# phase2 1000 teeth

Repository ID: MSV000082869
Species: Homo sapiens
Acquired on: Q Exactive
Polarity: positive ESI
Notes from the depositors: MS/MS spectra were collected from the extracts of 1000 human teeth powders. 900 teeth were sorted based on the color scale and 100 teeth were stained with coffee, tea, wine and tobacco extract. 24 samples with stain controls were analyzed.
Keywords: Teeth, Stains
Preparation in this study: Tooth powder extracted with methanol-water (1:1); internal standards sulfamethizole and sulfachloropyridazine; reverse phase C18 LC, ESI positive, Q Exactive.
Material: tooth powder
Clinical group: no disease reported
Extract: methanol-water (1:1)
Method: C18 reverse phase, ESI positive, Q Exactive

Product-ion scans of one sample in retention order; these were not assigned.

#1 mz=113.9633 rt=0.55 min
M/Z	rel_int
79.0542	2
86.0599	54
90.9475	100
91.0571	33
96.0442	3
96.0806	2
108.9580	26
113.9634	31

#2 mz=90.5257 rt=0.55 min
M/Z	rel_int
79.0178	100
88.0230	57

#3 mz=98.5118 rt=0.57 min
M/Z	rel_int
77.9987	9
80.0494	3
81.0335	7
87.0039	100
90.9475	13
96.0091	7

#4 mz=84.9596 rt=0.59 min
M/Z	rel_int
84.9596	100
85.0283	10
85.0395	12
85.0476	5
85.0647	4
85.0759	16
85.0841	4

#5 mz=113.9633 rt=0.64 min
M/Z	rel_int
86.0599	20
90.9475	100
91.0006	3
91.0571	32
96.0805	2
108.9580	25
113.9634	32

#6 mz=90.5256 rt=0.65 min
M/Z	rel_int
79.0179	100
88.0230	38

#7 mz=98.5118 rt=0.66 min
M/Z	rel_int
77.9987	8
81.0334	8
87.0039	100
90.9474	14
96.0091	9

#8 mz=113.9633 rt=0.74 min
M/Z	rel_int
86.0599	9
90.9474	100
91.0010	3
91.0571	31
108.9580	26
113.9633	32

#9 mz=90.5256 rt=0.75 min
M/Z	rel_int
79.0178	100
88.0230	49

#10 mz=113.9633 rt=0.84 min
M/Z	rel_int
86.0598	9
90.9474	100
91.0571	31
108.9579	26
113.9633	35

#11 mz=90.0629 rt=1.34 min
M/Z	rel_int
77.9985	3
79.0178	100
87.0038	38
88.0230	47
90.0629	5

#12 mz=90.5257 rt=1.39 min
M/Z	rel_int
79.0179	100
88.0230	41

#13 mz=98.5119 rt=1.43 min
M/Z	rel_int
77.9988	10
87.0040	100
90.9476	14
96.0091	9

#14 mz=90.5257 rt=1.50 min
M/Z	rel_int
79.0179	100
88.0230	49

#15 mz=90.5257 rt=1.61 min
M/Z	rel_int
79.0179	100
87.0040	2
88.0230	40

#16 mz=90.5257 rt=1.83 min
M/Z	rel_int
76.0471	3
79.0179	100
85.0210	2
88.0231	42

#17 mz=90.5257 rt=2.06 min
M/Z	rel_int
79.0179	100
85.9860	3
88.0231	62

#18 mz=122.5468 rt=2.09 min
M/Z	rel_int
79.0179	100
88.0230	42
95.0489	5

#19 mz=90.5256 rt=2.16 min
M/Z	rel_int
79.0180	100
83.9273	3
84.1009	4
88.0231	51

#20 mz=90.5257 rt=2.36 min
M/Z	rel_int
79.0179	100
88.0231	47

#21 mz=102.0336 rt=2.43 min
M/Z	rel_int
79.0179	100
84.0444	26
85.0282	11
88.0231	41

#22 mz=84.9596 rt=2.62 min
M/Z	rel_int
84.9596	100
85.0286	3
85.0396	10
85.0476	2
85.0649	2
85.0759	8

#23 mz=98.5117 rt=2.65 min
M/Z	rel_int
77.9988	8
81.0698	4
87.0039	100
90.9475	14
96.0092	7

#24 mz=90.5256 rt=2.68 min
M/Z	rel_int
79.0179	100
88.0231	54

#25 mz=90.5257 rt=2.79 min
M/Z	rel_int
79.0179	100
88.0229	53

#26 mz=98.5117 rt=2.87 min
M/Z	rel_int
77.9987	7
87.0039	100
90.9476	17
96.0091	10

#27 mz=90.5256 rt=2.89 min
M/Z	rel_int
79.0179	100
88.0230	51

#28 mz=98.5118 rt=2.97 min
M/Z	rel_int
77.9988	6
81.0701	3
87.0040	100
90.9476	14
96.0093	9

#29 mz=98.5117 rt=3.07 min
M/Z	rel_int
77.9989	7
81.0698	3
87.0040	100
90.9476	16
96.0090	10

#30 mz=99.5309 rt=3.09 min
M/Z	rel_int
76.0252	38
79.0180	93
81.0698	69
82.0287	87
82.0652	100
83.0854	61
88.0041	95
97.0097	54

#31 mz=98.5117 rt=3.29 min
M/Z	rel_int
77.9988	9
81.0698	2
87.0039	100
90.9475	17
96.0091	12

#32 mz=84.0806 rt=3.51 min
M/Z	rel_int
84.0443	100
84.0807	49

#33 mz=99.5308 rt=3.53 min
M/Z	rel_int
81.0698	46
82.0655	100
83.0128	33
88.0041	43

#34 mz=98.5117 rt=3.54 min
M/Z	rel_int
77.9987	5
81.0449	3
81.0700	4
82.0292	4
87.0040	100
90.9477	24
95.9427	2
96.0093	18

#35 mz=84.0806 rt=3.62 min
M/Z	rel_int
84.0443	100
84.0555	13
84.0807	55
84.1693	2

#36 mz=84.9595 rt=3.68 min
M/Z	rel_int
84.9597	100
85.0284	5
85.0398	15
85.0476	4
85.0646	3
85.0762	14
85.0840	2

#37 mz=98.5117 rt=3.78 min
M/Z	rel_int
77.9989	5
80.0492	4
81.0447	5
87.0039	100
90.9475	17
96.0090	7

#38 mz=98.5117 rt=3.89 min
M/Z	rel_int
77.9988	6
81.0701	4
87.0039	100
88.0530	3
90.9475	23
96.0091	7

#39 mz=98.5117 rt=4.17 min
M/Z	rel_int
77.9986	7
81.0164	5
81.0446	12
87.0039	100
90.9475	22
96.0089	5

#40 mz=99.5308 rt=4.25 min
M/Z	rel_int
81.0699	46
82.0288	100
82.0651	54
83.0127	52
88.0042	54

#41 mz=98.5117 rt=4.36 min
M/Z	rel_int
77.9988	6
81.0447	3
81.0697	3
87.0039	100
90.9475	14
96.0091	7

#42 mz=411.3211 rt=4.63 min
M/Z	rel_int
91.0540	97
184.0727	3
300.1947	16
320.2573	100

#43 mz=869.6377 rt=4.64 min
M/Z	rel_int
91.0539	10
300.1941	3
320.2570	13
412.3195	100

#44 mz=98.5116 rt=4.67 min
M/Z	rel_int
77.9988	14
81.0700	4
87.0039	100
90.9476	14
96.0092	6

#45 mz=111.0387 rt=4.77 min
M/Z	rel_int
77.9988	3
79.0178	5
83.0602	3
87.0038	20
88.0041	100
90.9476	3
94.0285	22
97.0094	76
98.0211	2
106.0147	2

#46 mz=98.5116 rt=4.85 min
M/Z	rel_int
81.0446	8
87.0038	100
90.9475	16
96.0089	8

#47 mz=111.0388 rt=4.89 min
M/Z	rel_int
79.0181	3
83.0602	3
87.0039	15
88.0041	100
94.0286	13
97.0093	58

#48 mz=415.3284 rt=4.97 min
M/Z	rel_int
91.0540	10
92.0573	9
93.0607	2
95.0489	1
113.0595	1
119.0852	1
131.0700	1
133.0644	24
281.1377	1
302.2008	1
303.2035	1
321.2606	2
322.2636	8
323.2665	9
415.3293	100

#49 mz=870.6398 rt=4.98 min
M/Z	rel_int
91.0540	10
300.1945	2
320.2573	11
321.2607	6
412.3198	100
413.3231	95

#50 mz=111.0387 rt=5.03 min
M/Z	rel_int
78.9988	2
79.0177	4
83.0606	4
87.0040	18
88.0041	100
94.0285	18
97.0093	51

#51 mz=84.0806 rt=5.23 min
M/Z	rel_int
81.9453	5
84.0808	100
